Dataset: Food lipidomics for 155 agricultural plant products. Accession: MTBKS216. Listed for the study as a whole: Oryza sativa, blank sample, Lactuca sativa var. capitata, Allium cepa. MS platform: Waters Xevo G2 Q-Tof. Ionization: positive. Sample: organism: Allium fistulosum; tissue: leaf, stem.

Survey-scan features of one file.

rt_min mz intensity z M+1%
0.38 395.029 4.6e3 1 26
0.38 163.024 3.7e3 - -
0.38 192.981 2.6e3 - -
0.38 122.994 1.9e3 - -
0.38 551.025 1.7e3 - -
0.40 285.009 1.1e4 1 16
0.40 323.025 8.9e3 - -
0.40 397.043 8.3e3 1 20
0.40 161.009 2.5e3 - -
0.41 194.996 3.3e3 1 9
0.41 275.021 2.2e3 - -
0.41 174.969 2.2e3 - -
0.41 111.026 1.7e3 - -
0.42 129.037 6.7e3 - -
0.43 235.028 7.7e3 - -
0.43 287.005 1.9e3 1 30
0.43 399.041 1.6e3 - -
0.45 325.040 1.2e4 - -
0.46 327.039 2.4e3 - -
0.48 326.043 2.0e3 - -
0.52 316.981 3.8e3 1 16
0.61 357.016 1.6e3 - -
0.94 314.268 2.3e3 - -
0.97 221.117 1.6e3 1 18
1.01 317.287 5.5e3 - -
1.06 316.284 2.3e4 - -
1.25 316.284 1.8e4 1 19
1.25 314.268 1.4e4 - -
1.26 332.279 5.1e3 1 21
1.29 149.024 4.3e3 1 12
1.32 1032.572 1.8e3 1 58
1.49 318.300 3.6e4 1 19
1.49 316.285 5.1e3 1 21
1.49 353.269 2.7e3 - -
1.49 409.272 1.8e3 1 29
1.59 298.274 7.2e3 - -
1.59 374.361 4.3e3 - -
1.63 330.336 1.4e4 1 24
1.65 342.299 4.2e3 - -
1.65 344.315 7.4e3 1 21
1.65 332.318 1.8e3 1 28
1.67 520.340 1.2e4 1 29
1.70 302.305 5.4e3 1 19
1.70 303.303 1.7e3 1 17
1.74 400.378 3.3e3 - -
1.75 332.316 2.4e3 - -
1.76 356.352 5.4e3 1 26
1.79 504.325 1.2e4 1 33
1.79 487.297 7.3e3 1 31
1.80 545.351 2.6e3 - -
1.89 330.301 1.8e3 1 36
1.90 496.340 9.5e3 1 28
1.90 344.316 4.3e3 1 20
1.92 454.294 1.8e3 - -
1.95 393.281 1.6e3 - -
1.96 375.257 2.8e3 - -
1.97 353.269 4.7e3 - -
2.00 344.317 2.1e3 1 18
2.01 346.331 6.0e3 - -
2.02 618.429 4.1e3 - -
2.03 619.432 4.6e3 1 31
2.08 324.291 2.5e3 - -
2.09 402.394 6.8e3 1 24
2.12 358.368 1.1e5 1 27
2.15 588.362 1.7e3 - -
2.16 566.381 1.7e5 1 33
2.16 383.315 3.7e3 1 25
2.21 337.273 2.9e3 - -
2.22 314.345 3.4e3 1 21
2.25 377.267 2.8e3 1 21
2.25 599.407 2.5e3 - -
2.26 263.238 5.6e3 - -
2.26 355.285 4.3e3 - -
2.28 315.253 4.6e4 1 21
2.28 241.180 4.2e3 - -
2.28 301.240 4.0e3 1 18
2.28 259.191 3.2e3 1 20
2.28 1142.320 2.2e3 1 109
2.30 374.362 8.1e3 - -
2.31 593.276 4.1e3 1 40
2.34 646.459 2.5e3 1 51
2.35 618.423 2.2e3 - -
2.35 702.468 1.8e3 - -
2.40 326.304 3.4e3 - -
2.46 1136.994 4.9e3 3 177
2.48 331.284 2.6e3 1 21
2.48 313.274 2.1e3 - -
2.50 181.122 1.6e3 - -
2.53 600.416 5.5e4 - -
2.53 583.414 1.7e4 1 41
2.53 565.403 5.9e3 - -
2.53 181.124 1.8e3 - -
2.55 601.423 6.3e4 1 38
2.56 599.410 3.8e3 - -
2.56 636.423 1.8e3 1 36
2.59 636.428 2.0e3 - -
2.60 828.539 3.7e3 - -
2.62 786.493 6.5e3 1 51
2.64 282.223 1.8e3 - -
2.69 601.423 1.4e5 1 44
2.69 583.413 1.3e4 - -
2.69 585.422 1.7e3 - -
2.76 599.402 2.2e3 - -
2.76 804.535 3.8e3 1 53
2.77 762.488 1.3e4 1 47
2.82 311.238 3.4e3 - -
2.83 228.197 2.4e3 - -
2.84 1071.539 1.6e3 1 31
2.85 284.294 1.9e3 - -
2.92 1066.224 2.6e3 3 177
2.92 773.522 1.5e3 - -
2.93 776.505 1.6e3 - -
2.94 824.545 3.3e3 1 38
2.94 359.316 2.6e3 1 19
2.94 611.465 1.9e3 1 34
2.94 806.543 1.6e3 - -
3.05 603.430 3.0e3 - -
3.07 585.428 1.1e4 1 36
3.07 584.421 7.9e3 - -
3.07 599.408 2.1e3 - -
3.09 209.082 2.3e3 - -
3.10 391.284 4.0e4 1 32
3.10 149.025 1.4e4 1 5
3.10 167.036 7.2e3 - -
3.10 279.159 6.5e3 1 13
3.10 413.267 1.7e3 1 37
3.10 798.567 1.5e3 - -
3.12 571.391 2.0e3 - -
3.14 566.442 4.1e3 - -
3.16 592.454 6.3e3 1 46
3.16 371.315 3.4e3 1 25
3.17 395.367 7.9e3 - -
3.18 808.554 6.3e3 1 46
3.20 856.521 5.2e4 1 51
3.21 784.544 3.7e3 1 48
3.25 580.457 3.8e3 - -
3.26 584.422 4.3e3 - -
3.26 383.367 6.5e3 - -
3.26 585.422 5.2e3 - -
3.27 586.422 2.3e3 - -
3.34 338.341 3.8e4 1 26
3.34 675.677 2.2e3 1 56
3.35 664.495 3.1e3 - -
3.35 850.594 1.9e3 1 52
3.36 858.537 4.2e4 1 48
3.36 940.589 2.9e3 - -
3.36 952.607 2.1e3 - -
3.36 810.574 2.0e3 - -
3.38 397.383 5.7e4 1 36
3.38 594.471 3.9e4 1 35
3.38 808.536 2.4e3 1 48
3.45 551.423 2.0e5 1 45
3.45 568.426 5.1e4 - -
3.45 569.431 3.9e4 1 35
3.45 533.414 3.8e3 - -
3.45 175.149 2.3e3 - -
3.45 419.317 2.3e3 - -
3.45 429.315 2.2e3 - -
3.47 740.521 1.0e4 1 38
3.47 567.418 6.6e3 - -
3.47 586.427 2.0e3 1 16
3.50 954.618 9.2e5 1 54
3.50 834.539 4.8e4 1 51
3.50 613.482 4.0e4 - -
3.50 784.540 3.2e3 1 43
3.50 335.257 2.9e3 - -
3.50 724.496 2.7e3 - -
3.53 760.513 6.6e4 - -
3.53 743.488 3.7e4 - -
3.53 572.476 2.0e4 - -
3.53 801.544 8.6e3 - -
3.60 778.539 1.4e5 1 51
3.60 931.620 4.5e3 - -
3.60 1523.043 3.0e3 - -
3.63 762.528 5.6e4 1 44
3.63 573.487 4.5e4 1 41
3.63 746.505 1.4e4 - -
3.63 1490.011 5.2e3 - -
3.63 790.549 3.0e3 - -
3.66 568.427 2.8e4 1 47
3.66 726.508 2.3e4 1 25
3.66 597.487 6.1e3 - -
3.66 788.546 5.0e3 - -
3.66 838.575 4.7e3 - -
3.66 1487.021 1.8e3 - -
3.69 956.633 2.7e5 1 57
3.69 551.424 3.6e4 1 49
3.69 835.535 2.7e4 - -
3.73 701.493 3.0e3 - -
3.73 754.539 2.6e3 1 71
3.77 792.561 2.2e6 1 48
3.77 613.482 2.8e5 1 44
3.77 1569.099 6.9e4 - -
3.77 714.550 5.8e4 - -
3.77 335.257 2.5e4 1 23
3.77 776.538 1.4e4 - -
3.77 834.591 9.7e3 - -
3.77 337.272 5.6e3 - -
3.81 780.553 3.1e5 1 49
3.81 764.544 7.7e4 1 47
3.81 575.502 7.0e4 1 38
3.81 747.517 4.8e4 1 44
3.81 738.506 3.4e4 1 49
3.81 1465.034 5.2e3 1 81
3.81 743.537 4.7e3 - -
3.81 1478.040 4.0e3 - -
3.81 862.575 3.4e3 - -
3.81 1461.051 2.1e3 1 79
3.84 932.631 4.0e5 1 54
3.84 728.522 4.3e4 1 49
3.84 702.507 1.6e4 - -
3.84 1491.049 1.1e4 1 98
3.84 711.498 8.5e3 - -
3.84 599.503 8.3e3 - -
3.84 704.511 2.0e3 - -
3.87 768.558 1.3e4 - -
3.87 769.556 1.1e4 - -
3.87 429.373 8.8e3 1 26
3.87 937.586 3.0e3 - -
3.91 958.648 1.0e5 1 58
3.91 1467.038 2.5e3 1 81
3.91 717.555 2.3e3 - -
3.91 806.574 2.1e3 1 53
3.91 779.561 1.7e3 - -
3.95 756.553 3.4e5 1 48
3.95 586.519 1.9e4 - -
3.95 552.507 4.6e3 - -
3.95 1505.077 2.2e3 1 73
3.98 782.568 1.0e6 1 47
3.98 794.577 3.4e5 1 51
3.98 615.498 5.1e4 1 44
3.98 714.506 4.8e4 1 42
3.98 744.554 2.0e4 1 52
3.98 1564.133 1.1e4 1 104
3.98 1496.076 7.1e3 1 91
3.98 1454.029 3.8e3 - -
3.98 840.622 3.6e3 - -
3.98 337.275 2.9e3 - -
3.98 1445.048 2.4e3 - -
4.02 704.522 6.8e4 1 42
4.02 1469.062 3.1e4 1 92
4.02 575.503 2.7e4 1 38
4.02 742.530 2.2e4 - -
4.02 687.496 1.6e4 1 50
4.02 1522.090 1.2e4 - -
4.02 1481.051 9.1e3 1 51
4.02 1443.043 7.0e3 - -
4.02 766.561 4.5e3 1 36
4.02 1429.024 3.7e3 1 24
4.05 934.647 2.1e5 1 56
4.05 730.538 8.3e3 1 32
4.05 782.462 7.2e3 - -
4.05 755.569 3.2e3 - -
4.05 939.606 2.5e3 1 61
4.09 732.553 9.2e3 1 42
4.09 601.524 4.0e3 - -
4.09 767.541 2.8e3 1 45
4.12 808.586 1.3e4 - -
4.12 1446.063 2.5e3 - -
4.16 758.567 1.2e6 1 46
4.16 770.575 4.8e4 1 49
4.16 1516.133 3.4e4 1 95
4.16 816.621 5.8e3 1 42
4.16 1540.134 4.2e3 - -
4.16 759.406 2.0e3 - -
4.20 716.520 3.4e5 1 45
4.20 796.590 1.8e5 1 53
4.20 960.660 5.4e4 1 57
4.20 1474.083 3.0e4 - -
4.20 1432.037 3.0e4 - -
4.20 758.471 1.3e4 - -
4.20 1495.076 9.5e3 1 105
4.20 618.515 9.2e3 - -
4.20 599.503 3.0e3 - -
4.20 1498.089 2.4e3 1 81
4.20 779.565 2.0e3 - -
4.20 1519.137 1.9e3 1 28
4.23 1500.101 5.3e3 - -
4.23 919.561 4.3e3 - -
4.23 1502.101 1.8e3 - -
4.27 784.581 2.4e5 1 48
4.27 742.534 3.2e4 1 47
4.27 1542.140 5.0e3 - -
4.27 577.516 3.4e3 1 35
4.27 923.516 2.1e3 1 26
4.27 924.511 1.8e3 - -
4.30 630.507 1.0e5 1 44
4.30 614.548 6.0e4 1 43
4.30 937.664 1.2e4 - -
4.30 613.481 1.2e4 - -
4.34 430.378 4.2e4 - -
4.34 429.371 2.0e4 - -
4.34 749.585 1.9e4 - -
4.34 770.559 9.7e3 - -
4.34 397.382 8.0e3 - -
4.34 551.421 1.8e3 1 27
4.34 1526.111 1.5e3 - -
4.37 772.587 8.5e4 1 49
4.37 810.598 4.3e4 1 53
4.37 730.530 3.7e3 1 40
4.37 594.515 3.1e3 - -
4.37 734.564 2.8e3 - -
4.37 778.543 2.5e3 - -
4.41 962.676 2.3e4 1 52
4.44 907.519 3.1e5 1 73
4.44 800.614 3.0e3 - -
4.48 718.536 1.3e4 1 37
4.48 750.599 1.2e4 1 42
4.48 906.513 5.2e3 - -
4.48 988.694 2.3e3 - -
4.51 760.582 8.3e4 1 47
4.51 453.466 5.3e3 1 38
4.55 632.522 1.0e5 1 45
4.55 798.605 2.2e4 1 50
4.55 615.499 1.0e4 - -
4.55 824.620 4.0e3 - -
4.55 803.561 3.2e3 1 31
4.58 744.551 8.9e3 1 50
4.58 604.529 3.8e3 1 41
4.60 734.602 9.8e3 1 49
4.60 606.511 5.7e3 1 36
4.60 597.488 1.5e3 - -
4.63 786.598 6.2e4 1 46
4.63 568.507 6.9e3 1 42
4.63 770.570 4.1e3 - -
4.65 764.608 2.7e3 - -
4.65 595.585 2.0e3 - -
4.65 775.605 1.5e3 - -
4.67 537.533 1.5e4 1 41
4.67 812.612 1.3e4 1 48
4.67 449.469 3.5e3 - -
4.67 764.615 3.2e3 - -
4.70 907.519 2.7e4 1 73
4.70 449.473 5.2e3 1 39
4.70 451.452 3.7e3 - -
4.70 905.576 2.7e3 - -
4.70 664.625 1.7e3 1 65
4.73 776.613 6.4e4 1 50
4.73 887.560 3.6e3 - -
4.73 885.548 3.0e3 - -
4.73 796.584 2.0e3 - -
4.73 886.537 2.0e3 - -
4.73 802.638 1.7e3 - -
4.73 919.576 1.6e3 - -
4.77 608.523 1.5e5 1 42
4.77 592.499 9.3e3 - -
4.77 613.480 5.4e3 - -
4.77 313.274 5.0e3 - -
4.77 649.554 1.9e3 - -
4.80 465.465 6.3e4 1 35
4.80 482.492 2.2e4 1 32
4.80 816.651 1.0e4 1 51
4.80 800.620 5.9e3 1 56
4.80 748.622 3.1e3 1 53
4.80 655.469 2.7e3 - -
4.80 838.630 1.6e3 1 74
4.83 634.538 1.9e5 1 45
4.83 596.596 4.0e4 1 43
4.83 596.525 8.9e3 - -
4.83 675.564 4.2e3 - -
4.87 778.628 4.4e4 1 45
4.87 516.439 3.8e4 1 37
4.87 760.613 1.7e4 1 47
4.87 542.454 6.7e3 - -
4.87 599.502 6.4e3 1 33
4.91 891.524 1.9e3 - -
4.91 451.359 1.8e3 - -
4.91 562.479 1.6e3 - -
4.93 622.536 2.8e3 1 21
4.94 790.629 8.5e3 1 48
4.94 660.557 5.1e3 - -
4.94 798.641 2.0e3 - -
4.96 570.522 7.1e3 1 42
4.96 761.583 1.5e3 - -
4.97 544.507 3.1e4 1 37
4.97 481.496 4.4e3 - -
4.97 673.590 2.6e3 1 62
4.97 603.564 1.8e3 - -
4.97 429.373 1.6e3 - -
4.98 632.560 1.8e4 1 44
4.98 612.595 1.9e3 - -
5.00 788.615 2.7e3 - -
5.03 663.451 3.6e4 1 47
5.03 762.633 3.3e4 1 45
5.03 465.464 2.6e4 1 30
5.03 680.478 8.9e3 1 49
5.03 721.503 4.9e3 - -
5.03 652.579 3.2e3 - -
5.03 830.671 2.7e3 1 46
5.03 772.579 2.2e3 - -
5.03 622.611 1.8e3 - -
5.06 610.538 4.4e5 1 40
5.06 313.272 4.5e4 - -
5.06 575.501 3.5e4 1 42
5.06 337.272 3.1e4 - -
5.06 593.511 1.8e4 1 48
5.06 263.236 6.3e3 - -
5.06 651.564 5.6e3 - -
5.06 611.466 2.1e3 - -
5.06 614.542 1.9e3 - -
